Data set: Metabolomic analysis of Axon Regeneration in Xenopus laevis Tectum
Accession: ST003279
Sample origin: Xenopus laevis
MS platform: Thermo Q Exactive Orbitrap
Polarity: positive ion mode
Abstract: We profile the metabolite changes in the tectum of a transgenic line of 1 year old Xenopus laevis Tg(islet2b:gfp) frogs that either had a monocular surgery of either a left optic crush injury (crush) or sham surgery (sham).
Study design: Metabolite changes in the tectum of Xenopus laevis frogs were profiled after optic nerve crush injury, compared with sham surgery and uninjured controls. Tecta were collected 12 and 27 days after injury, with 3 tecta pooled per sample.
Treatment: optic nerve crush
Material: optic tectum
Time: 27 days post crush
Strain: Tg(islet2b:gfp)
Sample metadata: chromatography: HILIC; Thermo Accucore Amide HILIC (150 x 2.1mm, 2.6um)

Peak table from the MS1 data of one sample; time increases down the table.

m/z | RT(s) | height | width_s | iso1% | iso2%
342.211 | 123 | 1.8e5 | 4 | - | -
636.415 | 123 | 1.8e5 | 6 | - | -
303.141 | 123 | 1.8e5 | 8 | - | -
506.323 | 123 | 1.7e5 | 4 | - | -
545.244 | 123 | 1.7e5 | 6 | - | -
173.078 | 123 | 1.7e5 | 6 | - | -
148.096 | 123 | 1.7e5 | 8 | - | -
679.401 | 123 | 1.7e5 | 8 | - | -
220.090 | 123 | 1.7e5 | 8 | - | -
342.100 | 123 | 1.6e5 | 3 | - | -
676.329 | 123 | 1.6e5 | 7 | - | -
570.420 | 123 | 1.6e5 | 6 | - | -
675.438 | 123 | 1.6e5 | 3 | - | -
438.378 | 123 | 1.5e5 | 7 | - | -
430.263 | 123 | 1.5e5 | 6 | - | -
400.304 | 123 | 1.5e5 | 7 | - | -
460.267 | 123 | 1.5e5 | 6 | - | -
296.242 | 123 | 1.5e5 | 6 | - | -
449.347 | 123 | 1.5e5 | 7 | - | -
570.455 | 123 | 1.5e5 | 4 | - | -
386.237 | 123 | 1.4e5 | 3 | - | -
229.271 | 123 | 1.4e5 | 8 | - | -
336.273 | 123 | 1.4e5 | 7 | - | -
495.089 | 123 | 1.4e5 | 7 | - | -
529.270 | 123 | 1.3e5 | 7 | - | -
190.107 | 123 | 1.3e5 | 3 | - | -
472.274 | 123 | 1.3e5 | 6 | - | -
155.117 | 123 | 1.3e5 | 8 | - | -
72.489 | 123 | 1.2e5 | 5 | - | -
528.276 | 123 | 1.2e5 | 3 | - | -
538.341 | 123 | 1.2e5 | 7 | - | -
550.349 | 123 | 1.2e5 | 3 | - | -
454.372 | 123 | 1.2e5 | 3 | - | -
115.123 | 123 | 1.2e5 | 7 | - | -
394.351 | 123 | 1.2e5 | 4 | - | -
468.388 | 123 | 1.2e5 | 7 | - | -
389.250 | 123 | 1.2e5 | 9 | - | -
391.192 | 123 | 1.2e5 | 12 | - | -
410.346 | 123 | 1.2e5 | 5 | - | -
494.315 | 123 | 1.1e5 | 8 | - | -
368.288 | 123 | 1.1e5 | 3 | - | -
428.336 | 123 | 1.1e5 | 7 | - | -
614.481 | 123 | 1.1e5 | 4 | - | -
498.398 | 123 | 1.1e5 | 5 | - | -
474.289 | 123 | 1.1e5 | 3 | - | -
252.143 | 123 | 1.1e5 | 7 | - | -
326.216 | 123 | 1.1e5 | 3 | - | -
440.408 | 123 | 1.1e5 | 6 | - | -
156.042 | 123 | 1.0e5 | 4 | - | -
230.247 | 123 | 1.0e5 | 9 | - | -
326.253 | 123 | 1.0e5 | 4 | - | -
556.440 | 123 | 1.0e5 | 5 | - | -
169.169 | 123 | 9.8e4 | 8 | - | -
276.268 | 123 | 9.7e4 | 6 | - | -
840.564 | 123 | 9.5e4 | 12 | - | -
424.362 | 123 | 9.2e4 | 4 | - | -
375.344 | 123 | 8.5e4 | 6 | - | -
430.242 | 123 | 8.4e4 | 6 | - | -
830.500 | 123 | 8.0e4 | 5 | - | -
280.190 | 123 | 7.8e4 | 4 | - | -
440.356 | 123 | 7.7e4 | 4 | - | -
313.320 | 124 | 3.0e5 | 7 | - | -
434.265 | 124 | 1.4e5 | 6 | - | -
483.164 | 124 | 1.2e5 | 6 | - | -
250.201 | 124 | 1.1e5 | 7 | - | -
526.393 | 124 | 9.1e4 | 6 | - | -
560.414 | 124 | 8.9e4 | 7 | - | -
600.466 | 124 | 8.1e4 | 4 | - | -
405.260 | 125 | 1.9e5 | 6 | - | -
280.299 | 125 | 1.8e5 | 6 | - | -
146.980 | 125 | 1.7e5 | 8 | - | -
723.427 | 125 | 1.7e5 | 14 | - | -
202.180 | 125 | 1.6e5 | 6 | - | -
677.322 | 125 | 1.4e5 | 8 | - | -
347.166 | 125 | 1.3e5 | 14 | - | -
425.286 | 125 | 1.3e5 | 10 | - | -
680.441 | 125 | 1.1e5 | 7 | - | -
226.951 | 125 | 1.1e5 | 8 | - | -
487.359 | 125 | 8.4e4 | 9 | - | -
153.138 | 127 | 7.0e5 | 4 | - | -
277.104 | 127 | 6.7e5 | 4 | - | -
141.138 | 127 | 6.5e5 | 4 | - | -
90.977 | 127 | 6.4e5 | 8 | - | -
340.320 | 127 | 6.0e5 | 6 | - | -
130.159 | 127 | 5.6e5 | 4 | - | -
132.003 | 127 | 5.6e5 | 4 | - | -
81.988 | 127 | 5.5e5 | 6 | - | -
242.284 | 127 | 5.3e5 | 4 | 18 | -
493.312 | 127 | 5.1e5 | 4 | - | -
314.305 | 127 | 5.1e5 | 4 | - | -
111.092 | 127 | 4.7e5 | 4 | - | -
270.279 | 127 | 4.6e5 | 4 | - | -
675.326 | 127 | 4.5e5 | 4 | - | -
368.351 | 127 | 4.2e5 | 4 | - | -
313.198 | 127 | 4.2e5 | 4 | - | -
119.118 | 127 | 4.2e5 | 4 | - | -
354.147 | 127 | 4.1e5 | 7 | - | -
121.974 | 127 | 4.1e5 | 4 | - | -
133.076 | 127 | 4.1e5 | 4 | - | -
780.457 | 127 | 4.0e5 | 7 | 42 | -
196.206 | 127 | 4.0e5 | 4 | - | -
717.365 | 127 | 3.9e5 | 4 | 29 | -
366.291 | 127 | 3.9e5 | 4 | - | -
345.230 | 127 | 3.8e5 | 8 | - | -
757.360 | 127 | 3.7e5 | 4 | - | -
319.295 | 127 | 3.6e5 | 4 | - | -
537.338 | 127 | 3.5e5 | 4 | - | -
421.316 | 127 | 3.4e5 | 7 | - | -
527.273 | 127 | 3.4e5 | 4 | - | -
483.247 | 127 | 3.4e5 | 4 | - | -
449.286 | 127 | 3.3e5 | 4 | - | -
368.424 | 127 | 3.3e5 | 4 | 26 | -
388.393 | 127 | 3.2e5 | 4 | 25 | -
97.076 | 127 | 3.1e5 | 4 | - | -
374.341 | 127 | 3.1e5 | 4 | - | -
347.313 | 127 | 3.1e5 | 4 | - | -
114.128 | 127 | 3.1e5 | 4 | - | -
182.190 | 127 | 3.1e5 | 7 | - | -
338.260 | 127 | 3.0e5 | 4 | - | -
172.979 | 127 | 3.0e5 | 7 | - | -
302.283 | 127 | 2.9e5 | 7 | - | -
270.315 | 127 | 2.9e5 | 4 | - | -
330.314 | 127 | 2.9e5 | 7 | - | -
568.341 | 127 | 2.9e5 | 7 | - | -
571.300 | 127 | 2.9e5 | 4 | - | -
251.185 | 127 | 2.7e5 | 6 | - | -
160.133 | 127 | 2.7e5 | 6 | - | -
129.138 | 127 | 2.7e5 | 8 | - | -
285.290 | 127 | 2.6e5 | 4 | - | -
108.081 | 127 | 2.6e5 | 4 | - | -
633.296 | 127 | 2.5e5 | 4 | - | -
122.096 | 127 | 2.5e5 | 4 | - | -
665.464 | 127 | 2.5e5 | 7 | - | -
581.365 | 127 | 2.4e5 | 4 | - | -
301.204 | 127 | 2.4e5 | 7 | - | -
589.270 | 127 | 2.4e5 | 9 | - | -
193.181 | 127 | 2.3e5 | 7 | - | -
195.149 | 127 | 2.3e5 | 7 | - | -
258.278 | 127 | 2.2e5 | 4 | - | -
366.159 | 127 | 2.2e5 | 8 | - | -
642.368 | 127 | 2.2e5 | 6 | - | -
254.283 | 127 | 2.1e5 | 14 | - | -
588.277 | 127 | 2.1e5 | 4 | - | -
240.967 | 127 | 2.1e5 | 6 | - | -
763.378 | 127 | 2.1e5 | 4 | - | -
206.082 | 127 | 2.0e5 | 9 | - | -
312.362 | 127 | 2.0e5 | 7 | - | -
554.315 | 127 | 2.0e5 | 8 | - | -
188.164 | 127 | 2.0e5 | 5 | - | -
186.185 | 127 | 1.9e5 | 6 | - | -
158.154 | 127 | 1.9e5 | 4 | - | -
228.232 | 127 | 1.9e5 | 4 | - | -
214.216 | 127 | 1.9e5 | 8 | - | -
356.315 | 127 | 1.9e5 | 7 | - | -
801.386 | 127 | 1.9e5 | 4 | - | -
139.050 | 127 | 1.9e5 | 9 | - | -
625.391 | 127 | 1.8e5 | 4 | - | -
255.156 | 127 | 1.8e5 | 5 | - | -
659.351 | 127 | 1.8e5 | 4 | - | -
635.375 | 127 | 1.8e5 | 15 | - | -
746.524 | 127 | 1.8e5 | 7 | - | -
398.240 | 127 | 1.7e5 | 10 | - | -
200.201 | 127 | 1.7e5 | 7 | - | -
172.169 | 127 | 1.7e5 | 8 | - | -
278.117 | 127 | 1.7e5 | 7 | - | -
701.391 | 127 | 1.7e5 | 4 | - | -
116.144 | 127 | 1.7e5 | 5 | - | -
174.148 | 127 | 1.6e5 | 7 | - | -
325.154 | 127 | 1.6e5 | 7 | - | -
150.127 | 127 | 1.6e5 | 5 | - | -
222.170 | 127 | 1.6e5 | 5 | - | -
526.430 | 127 | 1.5e5 | 7 | - | -
120.081 | 127 | 1.4e5 | 6 | - | -
283.174 | 127 | 1.4e5 | 8 | - | -
443.333 | 127 | 1.4e5 | 4 | - | -
144.138 | 127 | 1.4e5 | 10 | - | -
407.167 | 127 | 1.4e5 | 14 | - | -
319.282 | 127 | 1.4e5 | 8 | - | -
512.415 | 127 | 1.4e5 | 4 | - | -
669.416 | 127 | 1.3e5 | 8 | - | -
119.085 | 127 | 1.3e5 | 3 | - | -
155.154 | 127 | 1.2e5 | 8 | - | -
807.404 | 127 | 1.2e5 | 8 | - | -
834.576 | 127 | 1.2e5 | 7 | - | -
340.393 | 127 | 1.2e5 | 4 | - | -
117.102 | 127 | 1.2e5 | 12 | - | -
334.286 | 127 | 1.2e5 | 12 | - | -
257.178 | 127 | 1.1e5 | 7 | - | -
785.412 | 127 | 1.1e5 | 6 | - | -
340.356 | 127 | 1.1e5 | 8 | - | -
686.503 | 127 | 1.1e5 | 5 | - | -
477.229 | 127 | 1.1e5 | 9 | - | -
730.420 | 127 | 1.1e5 | 5 | - | -
796.539 | 127 | 1.0e5 | 8 | - | -
316.320 | 127 | 1.0e5 | 7 | - | -
485.244 | 127 | 1.0e5 | 5 | - | -
141.102 | 127 | 9.4e4 | 10 | - | -
205.191 | 127 | 8.8e4 | 6 | - | -
340.257 | 127 | 8.4e4 | 8 | - | -
462.297 | 127 | 8.4e4 | 8 | - | -
217.104 | 139 | 4.0e5 | 5 | - | -
280.096 | 139 | 1.5e5 | 4 | - | -
180.059 | 139 | 1.2e5 | 4 | - | -
198.097 | 139 | 1.1e5 | 4 | - | -
144.982 | 139 | 8.5e4 | 5 | - | -
195.122 | 139 | 8.3e4 | 4 | - | -
300.325 | 140 | 7.0e5 | 4 | 16 | -
282.315 | 140 | 5.0e5 | 4 | 24 | -
629.313 | 140 | 4.1e5 | 4 | 34 | -
585.287 | 140 | 3.9e5 | 4 | 20 | -
453.208 | 140 | 3.9e5 | 4 | 24 | -
261.130 | 140 | 3.9e5 | 5 | 15 | -
349.182 | 140 | 3.7e5 | 4 | 17 | -
541.261 | 140 | 3.7e5 | 4 | 26 | -
409.182 | 140 | 3.5e5 | 4 | 19 | -
87.092 | 140 | 3.4e5 | 5 | - | -
273.166 | 140 | 3.4e5 | 5 | - | -
497.234 | 140 | 3.4e5 | 4 | 22 | -
205.079 | 140 | 3.3e5 | 4 | 10 | -
365.156 | 140 | 3.1e5 | 4 | 26 | -
673.339 | 140 | 2.9e5 | 4 | 35 | -
321.130 | 140 | 2.8e5 | 4 | 14 | -
597.338 | 140 | 2.4e5 | 4 | - | -
121.016 | 140 | 2.4e5 | 8 | - | -
342.336 | 140 | 2.4e5 | 4 | 22 | -
318.278 | 140 | 2.3e5 | 4 | 22 | -
717.365 | 140 | 2.3e5 | 4 | 31 | -
203.175 | 140 | 2.2e5 | 4 | - | -
69.045 | 140 | 2.0e5 | 4 | - | -
780.456 | 140 | 2.0e5 | 4 | - | -
641.364 | 140 | 1.9e5 | 4 | 32 | -
553.312 | 140 | 1.9e5 | 4 | 33 | -
587.273 | 140 | 1.8e5 | 4 | 35 | 37
132.102 | 140 | 1.6e5 | 4 | - | -
284.322 | 140 | 1.6e5 | 4 | - | -
631.299 | 140 | 1.5e5 | 4 | - | -
81.045 | 140 | 1.5e5 | 4 | - | -
314.304 | 140 | 1.4e5 | 4 | - | -
685.390 | 140 | 1.4e5 | 4 | - | -
123.079 | 140 | 1.4e5 | 5 | - | -
675.325 | 140 | 1.4e5 | 4 | 35 | 34
312.289 | 140 | 1.4e5 | 4 | - | -
116.107 | 140 | 1.3e5 | 5 | - | -
719.351 | 140 | 1.3e5 | 4 | - | -
277.104 | 140 | 1.3e5 | 4 | - | -
509.286 | 140 | 1.3e5 | 4 | - | -
155.144 | 140 | 1.3e5 | 5 | - | -
81.988 | 140 | 1.2e5 | 7 | - | -
742.448 | 140 | 1.2e5 | 4 | 54 | -
543.247 | 140 | 1.2e5 | 4 | - | -
665.464 | 140 | 1.2e5 | 4 | - | -
366.291 | 140 | 1.1e5 | 4 | - | -
527.273 | 140 | 1.1e5 | 4 | 35 | 30
285.327 | 140 | 1.1e5 | 4 | - | -
761.391 | 140 | 1.1e5 | 4 | - | -
483.247 | 140 | 1.1e5 | 4 | - | -
91.054 | 140 | 1.1e5 | 4 | - | -
296.294 | 140 | 1.1e5 | 4 | - | -
537.338 | 140 | 1.0e5 | 4 | - | -
115.123 | 140 | 1.0e5 | 5 | - | -
421.316 | 140 | 9.9e4 | 4 | - | -
449.286 | 140 | 9.9e4 | 4 | 24 | -
746.523 | 140 | 9.8e4 | 4 | - | -
699.426 | 140 | 9.5e4 | 4 | - | -
330.314 | 140 | 9.3e4 | 4 | - | -
729.417 | 140 | 9.0e4 | 5 | - | -
570.316 | 140 | 8.8e4 | 4 | - | -
340.320 | 140 | 8.6e4 | 4 | 37 | -
472.362 | 140 | 8.6e4 | 4 | - | -
581.364 | 140 | 8.6e4 | 4 | - | -
713.333 | 140 | 8.2e4 | 4 | - | -
362.368 | 140 | 8.1e4 | 4 | - | -
368.351 | 140 | 7.9e4 | 4 | - | -
669.308 | 140 | 7.8e4 | 4 | - | -
306.159 | 140 | 7.6e4 | 5 | - | -
702.498 | 140 | 7.3e4 | 4 | 52 | -
757.360 | 140 | 7.2e4 | 4 | - | -
523.321 | 140 | 7.2e4 | 4 | - | -
633.296 | 140 | 7.1e4 | 5 | - | -
95.061 | 141 | 3.3e5 | 3 | - | -
87.100 | 141 | 3.2e5 | 3 | - | -
90.977 | 141 | 8.6e4 | 4 | - | -
233.201 | 147 | 7.0e5 | 4 | - | -
305.156 | 147 | 6.6e5 | 4 | 13 | -
69.045 | 147 | 6.2e5 | 3 | - | -
100.112 | 147 | 5.2e5 | 4 | - | -
125.107 | 147 | 5.1e5 | 4 | 7 | -
81.045 | 147 | 5.1e5 | 3 | - | -
352.181 | 147 | 4.7e5 | 4 | 27 | -
217.104 | 147 | 4.6e5 | 4 | 8 | -
118.123 | 147 | 4.6e5 | 4 | - | -
273.166 | 147 | 4.5e5 | 4 | 13 | -
118.086 | 147 | 4.3e5 | 4 | - | -
203.175 | 147 | 4.3e5 | 4 | 11 | -
272.258 | 147 | 4.1e5 | 4 | 16 | -
123.079 | 147 | 4.0e5 | 3 | - | -
342.336 | 147 | 3.9e5 | 4 | 22 | -
205.079 | 147 | 3.8e5 | 4 | - | -
740.461 | 147 | 3.6e5 | 4 | 33 | -
365.156 | 147 | 3.6e5 | 4 | 12 | -
368.424 | 147 | 3.6e5 | 4 | 21 | -
453.208 | 147 | 3.5e5 | 4 | 18 | -
409.182 | 147 | 3.4e5 | 4 | 15 | -
324.150 | 147 | 3.4e5 | 4 | - | -
326.377 | 147 | 3.4e5 | 4 | - | -
228.268 | 147 | 3.3e5 | 4 | 15 | -
321.130 | 147 | 3.3e5 | 4 | - | -
541.261 | 147 | 3.2e5 | 4 | 26 | -
585.287 | 147 | 3.1e5 | 4 | 21 | -
497.234 | 147 | 3.1e5 | 4 | 20 | -
629.313 | 147 | 2.8e5 | 4 | 24 | -
277.113 | 147 | 2.8e5 | 4 | 23 | -
318.278 | 147 | 2.6e5 | 4 | 20 | -
673.339 | 147 | 2.5e5 | 4 | 32 | -
374.341 | 147 | 2.4e5 | 4 | 23 | -
337.145 | 147 | 2.4e5 | 4 | - | -
132.102 | 147 | 2.4e5 | 4 | - | -
116.107 | 147 | 2.4e5 | 4 | - | -
141.138 | 147 | 2.3e5 | 4 | - | -
111.092 | 147 | 2.3e5 | 4 | - | -
641.364 | 147 | 2.3e5 | 4 | 29 | -
348.325 | 147 | 2.3e5 | 4 | 17 | -
130.159 | 147 | 2.3e5 | 4 | - | -
153.138 | 147 | 2.2e5 | 4 | - | -
312.362 | 147 | 2.2e5 | 4 | 19 | -
242.284 | 147 | 2.1e5 | 4 | - | -
132.003 | 147 | 2.0e5 | 4 | - | -
155.144 | 147 | 2.0e5 | 4 | - | -
597.338 | 147 | 2.0e5 | 4 | 30 | -
717.365 | 147 | 2.0e5 | 4 | 36 | -
296.294 | 147 | 2.0e5 | 4 | - | -
388.393 | 147 | 2.0e5 | 4 | 26 | -
277.104 | 147 | 1.9e5 | 4 | - | -
312.289 | 147 | 1.7e5 | 4 | 23 | -
90.977 | 147 | 1.7e5 | 4 | - | -
340.320 | 147 | 1.7e5 | 4 | - | -
553.312 | 147 | 1.7e5 | 4 | 40 | -
314.304 | 147 | 1.7e5 | 4 | - | -
91.054 | 147 | 1.7e5 | 4 | - | -
240.180 | 147 | 1.6e5 | 4 | - | -
101.108 | 147 | 1.6e5 | 4 | - | -
587.273 | 147 | 1.6e5 | 4 | 30 | 39
97.076 | 147 | 1.6e5 | 4 | - | -
368.351 | 147 | 1.6e5 | 4 | - | -
81.988 | 147 | 1.6e5 | 3 | - | -
270.315 | 147 | 1.6e5 | 4 | - | -
313.198 | 147 | 1.5e5 | 4 | - | -
366.291 | 147 | 1.5e5 | 4 | 31 | 36
675.325 | 147 | 1.5e5 | 4 | - | -
761.391 | 147 | 1.5e5 | 4 | 36 | -
493.312 | 147 | 1.5e5 | 4 | - | -
270.278 | 147 | 1.5e5 | 4 | - | -
212.149 | 147 | 1.5e5 | 4 | - | -
631.300 | 147 | 1.4e5 | 4 | 39 | 36
340.393 | 147 | 1.4e5 | 4 | - | -
94.065 | 147 | 1.4e5 | 5 | - | -
208.117 | 147 | 1.4e5 | 4 | - | -
824.482 | 147 | 1.4e5 | 4 | 41 | -
144.982 | 147 | 1.4e5 | 4 | - | -
372.258 | 147 | 1.3e5 | 4 | - | -
121.974 | 147 | 1.3e5 | 4 | - | -
527.273 | 147 | 1.3e5 | 4 | - | -
119.118 | 147 | 1.3e5 | 4 | - | -
331.208 | 147 | 1.3e5 | 4 | - | -
114.128 | 147 | 1.2e5 | 4 | - | -
313.320 | 147 | 1.2e5 | 4 | - | -
180.059 | 147 | 1.2e5 | 5 | - | -
719.351 | 147 | 1.2e5 | 4 | - | -
371.091 | 147 | 1.2e5 | 4 | - | -
685.391 | 147 | 1.2e5 | 4 | 42 | -
285.289 | 147 | 1.1e5 | 4 | - | -
567.347 | 147 | 1.1e5 | 4 | - | -
537.338 | 147 | 1.1e5 | 4 | 35 | -
338.260 | 147 | 1.1e5 | 4 | - | -
233.078 | 147 | 1.1e5 | 4 | - | -
127.123 | 147 | 1.1e5 | 4 | - | -
449.286 | 147 | 1.1e5 | 4 | - | -
119.085 | 147 | 1.0e5 | 4 | - | -
509.286 | 147 | 1.0e5 | 4 | - | -
483.247 | 147 | 1.0e5 | 4 | - | -
195.149 | 147 | 1.0e5 | 4 | - | -
330.315 | 147 | 1.0e5 | 4 | - | -
251.185 | 147 | 1.0e5 | 4 | - | -
215.125 | 147 | 9.9e4 | 4 | - | -
543.247 | 147 | 9.8e4 | 4 | - | -
752.513 | 147 | 9.6e4 | 4 | 46 | -
581.364 | 147 | 9.5e4 | 4 | 33 | -
228.232 | 147 | 9.3e4 | 4 | - | -
571.299 | 147 | 9.0e4 | 4 | - | -
299.305 | 147 | 8.7e4 | 4 | - | -
560.326 | 147 | 8.6e4 | 4 | - | -
172.979 | 147 | 8.6e4 | 6 | - | -
108.081 | 147 | 8.5e4 | 7 | - | -
801.386 | 147 | 8.5e4 | 6 | - | -
133.076 | 147 | 8.5e4 | 4 | - | -
393.285 | 147 | 8.5e4 | 4 | - | -
699.425 | 147 | 8.2e4 | 4 | - | -
129.139 | 147 | 8.2e4 | 4 | - | -
302.284 | 147 | 8.1e4 | 4 | - | -
285.327 | 147 | 8.0e4 | 5 | - | -
